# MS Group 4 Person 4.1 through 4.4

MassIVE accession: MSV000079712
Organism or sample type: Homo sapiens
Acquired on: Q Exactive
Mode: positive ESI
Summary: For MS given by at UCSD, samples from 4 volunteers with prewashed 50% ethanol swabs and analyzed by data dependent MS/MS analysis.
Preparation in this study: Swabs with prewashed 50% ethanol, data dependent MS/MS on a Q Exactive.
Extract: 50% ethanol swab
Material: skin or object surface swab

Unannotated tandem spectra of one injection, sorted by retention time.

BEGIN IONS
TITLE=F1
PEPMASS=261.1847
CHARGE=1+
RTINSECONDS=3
88.050 1
149.023 16
163.113 2
205.125 9
239.889 2
261.185 100
END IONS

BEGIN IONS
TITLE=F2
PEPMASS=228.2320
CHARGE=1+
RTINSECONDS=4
83.086 3
113.965 4
115.964 60
132.992 2
133.975 29
205.962 3
228.232 100
END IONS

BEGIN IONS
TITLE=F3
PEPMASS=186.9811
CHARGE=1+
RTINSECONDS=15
83.087 18
84.045 5
85.030 31
88.022 100
114.056 8
115.089 5
125.098 5
127.040 6
END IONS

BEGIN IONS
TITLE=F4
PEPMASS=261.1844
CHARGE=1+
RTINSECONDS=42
84.961 5
85.912 2
95.087 2
107.878 2
116.055 2
124.002 2
126.129 2
149.025 13
150.028 2
163.113 2
205.125 9
237.912 16
255.922 3
261.185 100
END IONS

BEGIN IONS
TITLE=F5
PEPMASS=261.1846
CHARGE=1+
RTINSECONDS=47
75.958 7
84.961 14
90.977 9
116.054 10
149.025 33
164.163 7
203.140 7
205.124 25
216.243 8
237.908 100
238.896 8
255.922 17
END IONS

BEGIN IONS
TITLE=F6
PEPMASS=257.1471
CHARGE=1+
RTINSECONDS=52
84.961 2
88.062 1
89.061 1
121.989 2
140.068 100
141.073 7
180.891 1
194.947 2
197.891 11
200.921 1
213.888 3
215.904 8
217.962 3
234.956 10
235.873 3
253.885 9
END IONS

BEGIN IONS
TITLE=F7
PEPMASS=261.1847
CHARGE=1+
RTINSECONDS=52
84.961 15
121.990 4
128.062 4
149.025 25
179.887 4
184.989 4
205.124 5
237.908 50
238.896 7
261.185 100
END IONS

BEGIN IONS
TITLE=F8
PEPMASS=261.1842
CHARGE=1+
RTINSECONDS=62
84.961 7
123.005 5
149.025 22
165.022 4
205.125 8
212.762 5
237.912 28
238.896 7
255.923 7
256.944 5
261.185 100
END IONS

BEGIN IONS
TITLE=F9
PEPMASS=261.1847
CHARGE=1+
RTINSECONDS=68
84.961 9
116.054 4
117.001 5
149.025 25
204.166 5
219.177 7
237.908 36
238.896 7
255.922 6
261.185 100
END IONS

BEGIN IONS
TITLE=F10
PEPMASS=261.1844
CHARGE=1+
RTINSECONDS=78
84.961 8
116.054 4
134.164 5
149.025 14
176.913 4
183.882 4
205.125 7
237.908 30
238.896 7
261.185 100
END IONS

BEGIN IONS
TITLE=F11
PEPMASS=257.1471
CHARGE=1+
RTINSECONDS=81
75.038 1
140.068 100
141.073 3
180.890 2
194.945 3
197.894 6
200.921 2
215.903 5
217.962 3
218.931 2
228.917 2
234.952 12
253.881 12
257.151 11
END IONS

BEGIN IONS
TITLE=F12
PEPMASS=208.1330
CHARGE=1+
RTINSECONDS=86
84.961 28
86.061 11
105.071 5
107.051 4
143.998 6
149.060 72
150.066 4
151.040 4
174.987 20
177.057 5
184.969 80
185.928 30
185.973 4
186.938 7
186.969 5
192.105 24
203.938 100
208.136 65
END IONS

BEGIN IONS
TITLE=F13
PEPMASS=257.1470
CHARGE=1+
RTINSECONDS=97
131.123 2
140.068 100
141.073 9
175.019 2
180.890 2
194.945 2
197.892 3
215.903 6
217.963 7
234.955 11
241.884 2
253.885 7
257.151 10
END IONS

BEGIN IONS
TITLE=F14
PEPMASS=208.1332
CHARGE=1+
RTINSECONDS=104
84.960 40
86.061 18
107.050 5
143.999 22
149.060 90
150.067 17
151.041 13
168.077 4
174.988 17
177.056 6
184.969 85
185.928 32
185.972 5
186.921 5
186.970 5
192.105 27
203.938 100
208.136 75
END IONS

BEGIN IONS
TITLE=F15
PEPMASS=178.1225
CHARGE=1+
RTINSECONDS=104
88.023 3
90.949 1
91.056 13
92.059 1
119.051 47
120.054 5
121.066 2
128.952 1
131.976 1
132.961 1
132.970 1
147.046 2
155.977 6
156.976 1
161.061 1
172.955 3
174.988 12
178.125 100
END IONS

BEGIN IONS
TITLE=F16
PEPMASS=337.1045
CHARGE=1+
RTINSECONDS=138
134.149 65
143.862 60
149.072 100
150.940 51
159.901 63
217.170 63
279.102 78
315.888 80
END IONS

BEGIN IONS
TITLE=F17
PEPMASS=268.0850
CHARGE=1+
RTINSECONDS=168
83.087 3
95.087 3
105.035 9
171.035 4
189.046 3
209.051 3
216.894 13
227.059 33
228.065 5
234.904 5
244.889 16
245.048 6
245.069 100
246.077 14
246.886 3
247.034 3
263.080 51
264.087 5
END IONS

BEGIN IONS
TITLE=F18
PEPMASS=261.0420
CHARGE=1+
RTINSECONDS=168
84.961 4
90.978 21
147.874 4
149.025 19
157.018 8
175.028 100
187.008 4
193.038 43
196.179 4
198.046 25
205.252 4
235.833 4
237.912 25
252.007 4
255.921 6
261.042 31
END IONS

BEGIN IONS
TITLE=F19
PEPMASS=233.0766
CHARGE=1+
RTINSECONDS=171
82.919 6
83.111 6
88.023 10
89.043 6
90.936 5
99.987 59
113.965 11
117.998 53
118.088 15
188.926 10
188.971 11
193.931 22
206.981 10
210.952 7
211.944 40
233.076 100
END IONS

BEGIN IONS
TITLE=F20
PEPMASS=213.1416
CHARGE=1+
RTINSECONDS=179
84.961 2
88.077 11
93.071 2
113.018 2
129.048 21
131.028 4
131.931 4
145.043 25
149.940 13
150.065 2
176.941 4
179.102 3
192.021 2
195.134 17
196.136 4
197.112 7
204.936 3
213.142 100
END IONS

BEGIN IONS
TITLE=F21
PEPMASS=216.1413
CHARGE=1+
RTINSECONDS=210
80.949 5
81.071 4
92.053 9
151.940 4
157.026 36
158.030 4
163.150 12
173.083 5
176.149 5
176.974 3
194.943 39
198.188 3
212.954 4
216.141 100
END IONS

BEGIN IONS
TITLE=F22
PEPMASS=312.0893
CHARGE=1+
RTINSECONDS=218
84.961 8
124.089 6
148.089 5
174.902 4
192.914 20
213.267 4
215.040 23
220.908 8
230.142 8
238.919 8
248.901 40
253.056 16
266.911 30
271.068 18
285.348 4
289.073 100
290.079 13
307.089 16
END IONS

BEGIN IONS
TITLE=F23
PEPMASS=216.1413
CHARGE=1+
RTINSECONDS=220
80.949 3
85.909 2
92.054 10
95.087 2
130.033 3
135.118 8
151.939 3
153.129 4
157.026 27
176.149 10
194.943 26
212.955 9
216.141 100
END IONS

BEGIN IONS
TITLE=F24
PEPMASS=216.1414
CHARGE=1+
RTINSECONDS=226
80.949 4
81.071 2
84.961 2
92.054 10
122.064 2
135.118 3
151.939 3
157.028 24
176.149 10
193.007 2
194.943 19
216.141 100
END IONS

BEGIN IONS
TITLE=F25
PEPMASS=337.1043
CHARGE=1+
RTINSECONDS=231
78.063 4
149.072 12
251.801 4
296.153 5
337.104 100
END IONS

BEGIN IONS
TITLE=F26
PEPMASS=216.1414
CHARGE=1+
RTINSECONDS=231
80.949 4
92.054 11
111.152 2
151.939 7
155.072 2
157.028 17
173.084 3
176.146 13
176.974 2
184.793 2
194.946 16
200.131 2
216.141 100
END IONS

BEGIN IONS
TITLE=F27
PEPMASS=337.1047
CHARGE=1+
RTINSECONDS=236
135.120 5
137.148 5
149.072 11
240.224 5
315.891 7
337.105 100
END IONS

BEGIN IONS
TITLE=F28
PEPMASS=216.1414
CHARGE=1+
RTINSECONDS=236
80.949 2
90.978 2
92.054 10
99.124 2
151.939 4
157.026 18
176.149 11
176.974 2
194.947 11
216.141 100
END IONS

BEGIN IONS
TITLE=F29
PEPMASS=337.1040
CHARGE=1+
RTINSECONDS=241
101.061 5
149.073 17
193.810 4
296.155 6
328.089 5
337.103 100
END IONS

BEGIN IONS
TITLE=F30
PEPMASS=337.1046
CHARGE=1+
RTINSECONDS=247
149.072 17
219.018 4
296.153 7
337.104 100
END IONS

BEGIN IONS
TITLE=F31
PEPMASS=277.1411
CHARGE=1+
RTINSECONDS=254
80.949 18
90.978 8
121.103 6
139.076 5
149.023 100
213.923 67
219.060 22
221.122 6
231.936 7
233.135 5
235.171 17
236.943 5
END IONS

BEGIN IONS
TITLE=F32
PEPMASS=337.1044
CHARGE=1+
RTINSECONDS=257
94.878 5
140.070 6
149.072 9
296.154 6
337.104 100
END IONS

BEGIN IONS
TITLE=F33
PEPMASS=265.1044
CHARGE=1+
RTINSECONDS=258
107.087 73
128.955 100
166.101 78
178.123 80
END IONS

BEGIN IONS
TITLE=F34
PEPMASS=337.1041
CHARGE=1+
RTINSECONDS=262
113.045 4
120.139 4
149.072 14
178.220 4
296.156 5
296.258 5
337.104 100
END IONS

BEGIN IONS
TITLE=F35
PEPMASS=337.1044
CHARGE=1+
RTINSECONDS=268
84.998 4
99.069 4
136.100 4
149.073 18
296.152 6
296.260 8
337.104 100
END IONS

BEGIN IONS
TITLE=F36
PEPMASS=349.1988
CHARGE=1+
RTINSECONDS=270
90.978 31
154.809 7
303.197 7
343.959 6
349.198 100
END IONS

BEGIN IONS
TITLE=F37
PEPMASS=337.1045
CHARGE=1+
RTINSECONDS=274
84.864 3
140.070 5
149.072 14
151.019 4
158.847 4
190.183 5
213.117 4
296.154 5
319.195 5
337.104 100
END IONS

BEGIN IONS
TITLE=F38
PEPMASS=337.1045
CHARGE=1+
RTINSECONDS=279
140.070 5
149.072 13
295.030 5
296.156 9
337.103 100
END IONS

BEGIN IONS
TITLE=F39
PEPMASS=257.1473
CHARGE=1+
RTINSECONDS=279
95.087 4
140.068 100
END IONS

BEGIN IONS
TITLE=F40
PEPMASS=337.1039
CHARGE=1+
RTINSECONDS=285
105.945 26
140.070 35
149.073 100
172.184 23
296.154 37
301.375 25
END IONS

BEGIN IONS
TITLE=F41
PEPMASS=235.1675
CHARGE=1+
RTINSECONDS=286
90.978 33
99.987 32
113.965 6
117.999 21
172.979 12
177.057 19
179.109 17
183.914 7
188.971 8
193.932 7
201.925 6
203.941 6
206.982 16
213.015 7
213.923 48
229.999 6
231.936 7
235.168 100
END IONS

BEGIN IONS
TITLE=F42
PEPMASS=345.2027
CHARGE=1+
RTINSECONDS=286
80.949 8
90.978 17
163.803 5
184.105 4
203.108 5
250.920 4
258.012 4
317.021 4
322.936 4
345.203 100
END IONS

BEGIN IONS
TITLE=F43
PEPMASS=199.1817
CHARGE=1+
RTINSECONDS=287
83.087 6
88.969 17
90.949 7
100.076 19
107.952 7
125.003 14
125.961 13
128.951 100
131.976 7
135.945 37
146.961 87
153.956 27
155.977 7
158.005 7
158.961 41
176.972 21
177.959 7
199.181 33
END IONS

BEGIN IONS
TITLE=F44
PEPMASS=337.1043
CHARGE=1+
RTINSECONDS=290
80.949 6
80.984 5
135.056 6
149.073 13
209.157 5
249.083 6
272.097 26
272.209 6
273.100 9
296.153 10
337.104 100
END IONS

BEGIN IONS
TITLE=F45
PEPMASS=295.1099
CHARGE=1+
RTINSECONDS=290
85.030 6
90.977 51
101.024 5
113.965 12
158.966 17
165.038 9
221.121 11
229.054 5
232.931 14
249.079 51
250.085 6
250.941 6
254.087 14
254.143 6
267.091 8
272.094 100
273.101 18
274.098 6
END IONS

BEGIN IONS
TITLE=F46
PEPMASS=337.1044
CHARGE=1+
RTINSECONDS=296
107.087 4
123.117 5
149.073 17
257.205 5
257.231 21
296.153 5
303.232 47
315.129 18
319.195 6
319.231 6
337.104 100
END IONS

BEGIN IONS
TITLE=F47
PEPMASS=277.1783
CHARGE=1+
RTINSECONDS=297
80.949 8
81.071 7
90.978 14
95.086 5
105.071 5
109.102 6
121.102 5
123.119 5
149.023 100
167.035 6
213.923 25
219.058 12
231.141 4
231.935 5
235.173 16
261.019 4
261.187 4
277.182 52
END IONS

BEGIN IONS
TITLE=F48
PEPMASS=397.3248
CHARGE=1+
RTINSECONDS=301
98.900 2
111.045 3
179.904 2
296.297 5
357.154 3
367.694 2
379.313 100
380.316 31
381.322 2
391.174 3
397.325 37
END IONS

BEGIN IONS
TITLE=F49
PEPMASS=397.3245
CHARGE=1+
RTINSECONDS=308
85.102 2
128.054 9
129.056 3
296.294 15
323.302 2
329.214 2
335.170 6
353.180 6
356.967 6
379.268 5
379.314 100
380.316 38
381.322 7
397.323 32
END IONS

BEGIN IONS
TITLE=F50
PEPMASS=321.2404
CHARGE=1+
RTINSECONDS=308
81.071 11
95.087 32
97.066 9
97.102 14
101.061 13
107.087 11
109.103 17
119.087 9
123.118 14
135.118 12
149.134 11
263.241 14
275.202 13
287.205 34
300.130 39
303.201 31
305.210 100
306.218 14
END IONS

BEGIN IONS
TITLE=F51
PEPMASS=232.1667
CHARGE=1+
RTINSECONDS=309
82.992 23
88.023 28
95.087 38
121.103 33
174.130 92
190.098 34
193.134 100
215.780 28
END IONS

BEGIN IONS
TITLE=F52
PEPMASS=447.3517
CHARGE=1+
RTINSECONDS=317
90.978 21
118.051 6
126.053 37
140.069 6
225.045 7
303.166 9
322.314 11
344.297 30
345.300 10
389.350 37
390.355 8
403.128 8
421.139 8
447.355 100
END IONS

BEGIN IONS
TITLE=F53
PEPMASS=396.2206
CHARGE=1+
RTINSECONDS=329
121.065 4
189.006 8
307.135 6
309.151 24
310.154 6
327.161 19
328.163 5
333.157 5
335.166 31
336.176 7
337.182 100
338.185 28
339.187 4
353.177 7
355.193 76
356.196 20
373.189 11
379.314 8
END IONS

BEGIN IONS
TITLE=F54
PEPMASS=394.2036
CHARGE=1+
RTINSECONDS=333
89.061 7
189.005 5
195.123 6
307.142 4
309.151 9
327.162 8
329.183 5
335.167 8
337.181 10
349.241 6
351.161 16
353.176 40
354.180 13
355.192 9
369.171 7
371.188 100
372.191 26
373.190 5
END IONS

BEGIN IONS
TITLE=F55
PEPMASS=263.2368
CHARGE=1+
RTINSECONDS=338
81.070 71
83.086 55
93.070 29
95.086 91
97.102 38
107.086 29
109.101 54
111.117 22
121.101 48
123.117 31
135.117 44
137.134 16
149.133 33
163.148 24
201.024 22
245.226 32
247.242 45
263.241 100
END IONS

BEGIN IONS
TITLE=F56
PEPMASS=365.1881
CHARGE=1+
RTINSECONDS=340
173.011 10
174.990 10
177.005 7
189.006 11
279.104 16
281.120 28
283.134 11
297.114 7
299.130 29
301.146 100
302.149 23
303.146 20
319.156 98
320.160 21
321.157 15
324.161 8
337.167 13
342.172 7
END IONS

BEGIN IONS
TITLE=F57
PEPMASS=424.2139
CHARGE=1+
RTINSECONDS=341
174.992 2
189.006 3
203.021 2
243.068 3
257.083 2
331.135 2
333.151 7
334.151 2
335.166 33
336.168 9
337.182 100
338.185 28
339.185 5
353.177 6
355.193 91
356.196 24
357.195 3
378.208 4
END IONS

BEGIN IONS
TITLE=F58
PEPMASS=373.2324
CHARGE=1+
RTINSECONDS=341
81.071 3
83.087 1
85.102 1
90.977 65
95.087 4
97.102 4
109.102 2
121.968 2
123.966 3
133.102 2
146.981 1
261.872 1
263.240 1
327.192 6
327.227 100
328.230 26
329.248 6
337.287 1
END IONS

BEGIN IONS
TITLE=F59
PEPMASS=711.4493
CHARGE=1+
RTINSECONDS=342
118.051 3
169.986 1
170.833 1
333.155 2
335.166 21
336.179 9
337.182 100
338.185 27
339.186 5
353.180 3
355.193 77
356.196 21
378.214 3
484.379 1
619.452 5
620.453 2
626.737 2
711.453 6
END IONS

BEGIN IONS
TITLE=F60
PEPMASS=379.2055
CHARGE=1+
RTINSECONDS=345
85.102 11
89.061 19
95.087 13
123.118 13
174.991 11
189.008 21
293.120 22
295.141 30
313.145 26
315.162 100
316.170 16
317.168 21
333.172 76
334.180 15
335.169 27
337.186 17
338.189 14
355.197 12
END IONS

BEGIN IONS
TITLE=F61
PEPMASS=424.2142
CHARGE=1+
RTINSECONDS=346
85.077 20
85.102 3
95.087 3
109.102 3
174.992 5
189.009 8
333.156 7
335.166 34
336.176 11
337.182 100
338.184 27
339.187 6
353.184 10
355.193 94
356.196 23
359.213 4
365.200 3
377.271 4
END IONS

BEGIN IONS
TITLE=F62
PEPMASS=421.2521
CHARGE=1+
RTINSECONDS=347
85.077 50
85.103 18
89.060 81
133.086 40
189.008 13
195.126 68
335.173 30
337.189 20
339.204 19
355.198 19
357.208 100
358.212 28
359.209 22
375.226 44
376.230 13
377.227 13
377.271 21
377.324 28
END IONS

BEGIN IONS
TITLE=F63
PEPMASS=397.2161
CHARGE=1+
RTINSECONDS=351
95.086 28
118.967 31
142.123 32
147.013 20
160.990 24
175.008 49
176.988 59
179.003 28
189.024 22
191.001 58
229.159 29
282.284 22
315.163 22
333.173 100
334.176 25
351.184 54
352.187 21
379.269 21
END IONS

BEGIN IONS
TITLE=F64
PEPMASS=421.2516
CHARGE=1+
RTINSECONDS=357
85.102 11
89.060 23
133.088 17
177.007 6
189.007 7
195.125 20
335.173 28
337.188 21
339.204 17
355.193 27
357.209 100
358.212 23
359.215 15
375.218 53
376.227 6
377.227 12
377.333 6
387.329 6
END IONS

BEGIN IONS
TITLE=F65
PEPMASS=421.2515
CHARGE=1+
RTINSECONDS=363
173.011 6
174.990 9
177.006 6
189.006 10
335.166 19
337.182 20
338.186 5
339.197 18
341.198 7
353.177 5
355.193 20
356.204 5
357.208 100
358.211 28
359.209 19
375.218 43
376.222 12
377.220 10
END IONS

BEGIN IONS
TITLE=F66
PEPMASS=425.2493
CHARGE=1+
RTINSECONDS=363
118.968 34
132.997 24
147.013 20
160.993 26
175.009 49
176.988 71
179.003 43
187.009 21
189.024 21
191.001 93
193.020 24
205.017 36
324.332 20
343.194 48
361.204 100
362.208 28
379.215 65
397.226 23
END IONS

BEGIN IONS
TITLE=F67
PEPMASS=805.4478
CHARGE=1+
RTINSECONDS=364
229.002 6
335.166 8
337.182 8
355.192 8
357.208 11
375.219 5
445.132 7
447.149 30
448.151 8
722.403 4
723.394 100
724.397 55
725.396 25
741.405 33
742.409 19
743.409 6
770.675 6
771.675 4
END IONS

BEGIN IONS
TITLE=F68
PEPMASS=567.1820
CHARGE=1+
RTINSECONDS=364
226.894 6
288.935 5
335.167 9
337.182 14
355.193 10
357.209 22
358.211 6
375.218 10
447.149 17
448.151 6
485.127 21
486.131 6
487.129 5
503.139 100
504.141 35
505.140 39
521.150 22
522.150 8
END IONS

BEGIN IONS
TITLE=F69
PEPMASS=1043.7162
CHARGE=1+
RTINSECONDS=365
91.926 1
335.172 6
337.189 4
353.182 1
355.198 4
357.215 4
375.225 1
447.158 5
695.410 1
960.679 5
961.659 100
962.663 72
963.664 15
979.676 8
980.691 2
987.961 1
1002.701 4
1003.702 2
END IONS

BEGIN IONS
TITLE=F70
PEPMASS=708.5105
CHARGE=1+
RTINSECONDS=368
327.078 9
383.140 24
384.142 7
439.203 54
440.207 25
441.218 5
495.266 100
496.269 55
497.273 11
551.328 50
552.332 33
553.335 6
607.391 48
608.394 36
609.398 10
663.454 45
664.457 34
665.460 11
END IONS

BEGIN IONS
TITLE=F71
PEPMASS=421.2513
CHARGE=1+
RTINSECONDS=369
173.011 8
174.990 8
177.006 6
189.005 13
335.173 19
337.182 21
338.191 5
339.197 17
341.198 6
353.184 6
355.193 21
356.203 6
357.208 100
358.212 24
359.209 22
375.218 42
376.222 12
377.220 13
END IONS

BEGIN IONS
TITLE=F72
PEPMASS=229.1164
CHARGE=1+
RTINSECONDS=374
106.042 9
110.073 11
121.974 7
122.073 8
130.968 14
147.068 32
147.081 14
148.089 13
149.084 14
161.085 8
163.100 7
165.010 11
165.965 14
187.098 37
188.094 13
188.108 100
189.113 18
190.109 9
END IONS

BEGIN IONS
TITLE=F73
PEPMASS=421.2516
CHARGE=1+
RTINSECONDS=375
149.025 8
173.013 12
174.990 15
177.008 10
189.005 17
335.173 24
336.177 8
337.181 21
338.191 8
339.197 16
341.204 8
355.192 17
357.208 100
358.212 25
359.209 22
375.218 42
376.221 14
377.221 15
END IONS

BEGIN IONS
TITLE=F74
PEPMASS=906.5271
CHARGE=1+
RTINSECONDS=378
91.058 30
167.058 16
197.013 14
213.010 16
214.989 26
229.001 68
240.985 9
247.015 8
254.966 20
267.095 17
281.108 14
325.082 16
409.175 13
433.298 100
434.300 31
495.287 8
509.300 11
601.497 8
END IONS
